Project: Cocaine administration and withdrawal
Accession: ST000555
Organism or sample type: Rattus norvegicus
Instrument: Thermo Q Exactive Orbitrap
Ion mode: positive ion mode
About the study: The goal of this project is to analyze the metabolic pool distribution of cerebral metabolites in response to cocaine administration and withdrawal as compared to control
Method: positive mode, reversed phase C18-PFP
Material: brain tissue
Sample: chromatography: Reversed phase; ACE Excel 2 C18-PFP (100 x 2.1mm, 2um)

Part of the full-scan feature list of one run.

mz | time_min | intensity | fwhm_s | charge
413.1 | 1.72 | 9.7e4 | 2 | 1
398.2 | 1.72 | 3.3e4 | 3 | 1
150.1 | 1.73 | 5.4e4 | 3 | -
279.1 | 1.73 | 3.4e4 | 6 | -
243.4 | 1.74 | 1.2e5 | 2 | -
417.8 | 1.74 | 6.2e4 | 2 | -
505.5 | 1.74 | 5.7e4 | 2 | 1
192.2 | 1.74 | 3.5e4 | 2 | -
485.4 | 1.74 | 3.0e4 | 2 | -
269.0 | 1.74 | 7.1e4 | 2 | -
416.1 | 1.74 | 6.5e4 | 2 | -
83.0 | 1.74 | 3.2e4 | 3 | -
384.8 | 1.74 | 3.2e4 | 3 | 1
292.2 | 1.75 | 4.5e4 | 3 | -
283.0 | 1.76 | 9.5e4 | 2 | 1
301.0 | 1.77 | 7.6e4 | 2 | 1
216.1 | 1.77 | 6.7e4 | 2 | -
372.2 | 1.77 | 3.8e4 | 3 | -
346.1 | 1.77 | 3.6e4 | 12 | -
201.0 | 1.79 | 9.3e4 | 2 | -
195.1 | 1.79 | 9.0e4 | 8 | -
250.2 | 1.79 | 7.2e4 | 2 | -
220.1 | 1.79 | 7.1e4 | 3 | -
357.9 | 1.79 | 5.1e4 | 2 | 1
184.1 | 1.79 | 5.0e4 | 3 | -
228.1 | 1.79 | 4.9e4 | 2 | -
204.1 | 1.79 | 3.3e4 | 6 | -
455.1 | 1.79 | 3.2e4 | 2 | 1
200.1 | 1.79 | 3.1e4 | 5 | -
651.0 | 1.79 | 3.0e4 | 2 | -
226.2 | 1.79 | 2.6e4 | 3 | -
243.0 | 1.79 | 4.8e4 | 2 | 1
177.1 | 1.79 | 2.8e4 | 19 | -
610.1 | 1.80 | 2.6e4 | 3 | 1
457.9 | 1.81 | 4.7e4 | 3 | -
333.2 | 1.81 | 3.9e4 | 2 | -
178.1 | 1.81 | 3.2e4 | 3 | -
222.2 | 1.81 | 3.1e4 | 18 | -
505.8 | 1.82 | 3.8e4 | 2 | -
251.2 | 1.83 | 1.1e5 | 2 | 1
385.0 | 1.83 | 7.8e4 | 2 | 1
257.0 | 1.83 | 7.2e4 | 2 | -
185.2 | 1.83 | 7.1e4 | 6 | -
161.1 | 1.84 | 3.3e4 | 7 | -
218.1 | 1.85 | 7.6e4 | 2 | -
586.6 | 1.85 | 7.0e4 | 1 | 1
452.1 | 1.85 | 4.1e4 | 2 | 1
533.5 | 1.85 | 3.0e4 | 2 | -
318.1 | 1.85 | 2.9e4 | 2 | 1
128.3 | 1.86 | 7.9e4 | 2 | -
233.9 | 1.86 | 6.4e4 | 2 | -
341.9 | 1.86 | 5.7e4 | 2 | 1
532.6 | 1.86 | 4.5e4 | 2 | -
287.0 | 1.86 | 3.1e4 | 2 | -
144.2 | 1.87 | 6.8e4 | 2 | -
171.2 | 1.87 | 4.2e4 | 2 | -
243.4 | 1.87 | 1.1e5 | 2 | 1
259.2 | 1.87 | 4.1e4 | 2 | -
302.3 | 1.87 | 3.3e4 | 2 | -
288.2 | 1.87 | 2.6e4 | 3 | -
338.2 | 1.88 | 4.1e4 | 3 | -
264.1 | 1.88 | 4.0e4 | 2 | -
225.1 | 1.89 | 1.3e5 | 3 | -
120.2 | 1.89 | 8.5e4 | 2 | -
333.8 | 1.89 | 4.2e4 | 2 | -
264.9 | 1.89 | 4.0e4 | 2 | -
415.9 | 1.89 | 3.1e4 | 2 | 1
362.0 | 1.89 | 5.7e4 | 2 | -
299.2 | 1.89 | 3.7e4 | 3 | -
226.1 | 1.89 | 3.5e4 | 3 | -
442.8 | 1.89 | 3.3e4 | 2 | -
411.9 | 1.89 | 3.1e4 | 2 | -
441.0 | 1.89 | 2.6e4 | 3 | -
277.1 | 1.90 | 1.2e5 | 2 | 1
251.3 | 1.90 | 5.1e4 | 2 | -
311.0 | 1.90 | 4.3e4 | 2 | -
246.2 | 1.90 | 2.8e4 | 2 | -
312.1 | 1.90 | 2.5e4 | 2 | -
221.2 | 1.91 | 6.9e4 | 3 | -
361.2 | 1.91 | 6.8e4 | 3 | -
682.0 | 1.91 | 5.2e4 | 4 | 1
524.8 | 1.91 | 4.1e4 | 3 | -
377.7 | 1.91 | 3.8e4 | 2 | -
450.3 | 1.91 | 2.9e4 | 5 | -
370.0 | 1.91 | 2.9e4 | 3 | -
376.3 | 1.91 | 2.8e4 | 2 | -
269.1 | 1.91 | 4.2e4 | 2 | -
203.1 | 1.91 | 3.8e4 | 3 | -
525.3 | 1.91 | 2.8e4 | 3 | -
404.2 | 1.92 | 8.5e4 | 4 | 1
436.1 | 1.93 | 5.0e4 | 3 | 1
455.5 | 1.93 | 5.0e4 | 3 | 1
160.2 | 1.93 | 3.1e4 | 4 | -
490.1 | 1.93 | 2.8e4 | 3 | -
364.6 | 1.93 | 2.7e4 | 3 | -
398.1 | 1.93 | 2.6e4 | 3 | -
418.1 | 1.93 | 1.2e5 | 2 | 1
479.0 | 1.93 | 5.1e4 | 3 | 1
257.0 | 1.94 | 1.0e5 | 2 | -
352.1 | 1.94 | 8.9e4 | 6 | 1
384.8 | 1.94 | 8.3e4 | 2 | -
429.3 | 1.94 | 6.6e4 | 2 | -
315.1 | 1.94 | 4.4e4 | 2 | -
385.5 | 1.94 | 3.9e4 | 2 | -
551.0 | 1.95 | 5.9e4 | 2 | 1
362.2 | 1.95 | 5.1e4 | 2 | -
462.5 | 1.95 | 3.4e4 | 2 | -
402.5 | 1.96 | 5.0e4 | 3 | -
389.1 | 1.96 | 2.7e4 | 2 | -
504.0 | 1.96 | 7.5e4 | 2 | 1
227.0 | 1.96 | 6.6e4 | 2 | -
194.2 | 1.96 | 5.6e4 | 3 | -
514.0 | 1.96 | 5.0e4 | 2 | -
449.2 | 1.96 | 2.9e4 | 3 | -
192.1 | 1.96 | 2.9e4 | 3 | -
226.1 | 1.97 | 4.5e4 | 2 | -
537.8 | 1.97 | 2.9e4 | 2 | 1
382.2 | 1.98 | 1.2e5 | 2 | 1
212.1 | 1.98 | 9.9e4 | 5 | -
195.2 | 1.98 | 9.7e4 | 3 | -
249.3 | 1.98 | 8.5e4 | 9 | -
501.1 | 1.98 | 6.1e4 | 4 | 1
536.2 | 1.98 | 5.0e4 | 3 | -
189.1 | 1.98 | 4.8e4 | 2 | -
263.9 | 1.98 | 3.6e4 | 2 | -
298.1 | 1.98 | 3.2e4 | 3 | -
351.4 | 1.98 | 3.1e4 | 2 | -
499.1 | 1.98 | 3.3e4 | 2 | -
467.4 | 1.98 | 3.1e4 | 2 | -
219.2 | 1.98 | 2.6e4 | 3 | -
446.0 | 1.99 | 5.4e4 | 2 | -
434.4 | 1.99 | 5.1e4 | 2 | -
165.0 | 2.00 | 4.6e4 | 3 | -
149.1 | 2.00 | 2.9e4 | 20 | -
524.9 | 2.01 | 3.8e4 | 3 | -
451.5 | 2.01 | 1.1e5 | 2 | 1
458.4 | 2.01 | 2.9e4 | 9 | -
403.9 | 2.01 | 2.5e4 | 2 | -
594.0 | 2.02 | 1.1e5 | 3 | 1
361.4 | 2.02 | 3.1e4 | 3 | -
673.7 | 2.02 | 2.6e4 | 1 | 1
492.1 | 2.03 | 7.0e4 | 1 | 1
437.9 | 2.03 | 5.8e4 | 3 | -
242.2 | 2.03 | 5.7e4 | 2 | -
710.6 | 2.03 | 5.5e4 | 1 | -
601.8 | 2.03 | 5.1e4 | 3 | 1
477.2 | 2.03 | 2.5e4 | 2 | 1
238.2 | 2.03 | 5.6e4 | 2 | -
319.1 | 2.03 | 4.6e4 | 2 | -
738.7 | 2.03 | 3.4e4 | 3 | -
437.6 | 2.03 | 3.2e4 | 3 | -
237.2 | 2.03 | 3.1e4 | 2 | -
382.0 | 2.04 | 1.1e5 | 2 | -
520.0 | 2.04 | 1.1e5 | 2 | 1
473.3 | 2.04 | 6.2e4 | 3 | 1
576.8 | 2.04 | 6.1e4 | 2 | -
184.2 | 2.04 | 4.4e4 | 3 | -
473.7 | 2.04 | 4.2e4 | 4 | -
381.3 | 2.05 | 3.3e4 | 3 | -
876.6 | 2.05 | 2.5e4 | 2 | -
578.4 | 2.06 | 7.8e4 | 2 | -
698.8 | 2.06 | 7.6e4 | 1 | 1
257.1 | 2.06 | 6.7e4 | 2 | -
380.2 | 2.06 | 6.5e4 | 2 | -
579.1 | 2.06 | 6.5e4 | 3 | 1
545.7 | 2.06 | 3.7e4 | 3 | 1
756.4 | 2.06 | 3.4e4 | 2 | -
341.4 | 2.07 | 5.6e4 | 2 | -
264.0 | 2.07 | 4.5e4 | 2 | -
364.3 | 2.07 | 3.3e4 | 2 | -
546.1 | 2.07 | 2.5e4 | 3 | -
419.9 | 2.07 | 1.2e5 | 2 | 1
232.2 | 2.07 | 8.9e4 | 2 | -
665.9 | 2.07 | 7.4e4 | 1 | -
201.0 | 2.07 | 5.2e4 | 3 | -
428.0 | 2.07 | 4.5e4 | 2 | -
315.3 | 2.07 | 3.3e4 | 3 | -
233.2 | 2.07 | 3.0e4 | 3 | -
189.2 | 2.08 | 9.1e4 | 2 | -
419.0 | 2.08 | 4.6e4 | 3 | -
293.4 | 2.08 | 4.0e4 | 3 | -
230.0 | 2.08 | 3.1e4 | 2 | -
231.1 | 2.08 | 2.6e4 | 4 | -
229.0 | 2.09 | 1.0e5 | 2 | -
418.0 | 2.09 | 9.1e4 | 3 | -
210.0 | 2.09 | 9.0e4 | 2 | -
439.5 | 2.09 | 4.8e4 | 4 | 1
598.1 | 2.09 | 4.6e4 | 2 | -
468.9 | 2.09 | 3.5e4 | 5 | -
551.0 | 2.10 | 5.9e4 | 1 | 1
657.5 | 2.10 | 4.4e4 | 2 | 1
429.1 | 2.10 | 3.6e4 | 2 | -
329.3 | 2.10 | 3.3e4 | 2 | -
445.9 | 2.10 | 3.2e4 | 2 | -
152.2 | 2.10 | 6.0e4 | 19 | -
626.2 | 2.10 | 2.8e4 | 3 | -
208.1 | 2.10 | 2.7e4 | 10 | -
555.5 | 2.12 | 3.0e4 | 2 | -
416.9 | 2.12 | 2.9e4 | 4 | -
216.2 | 2.12 | 2.6e4 | 11 | -
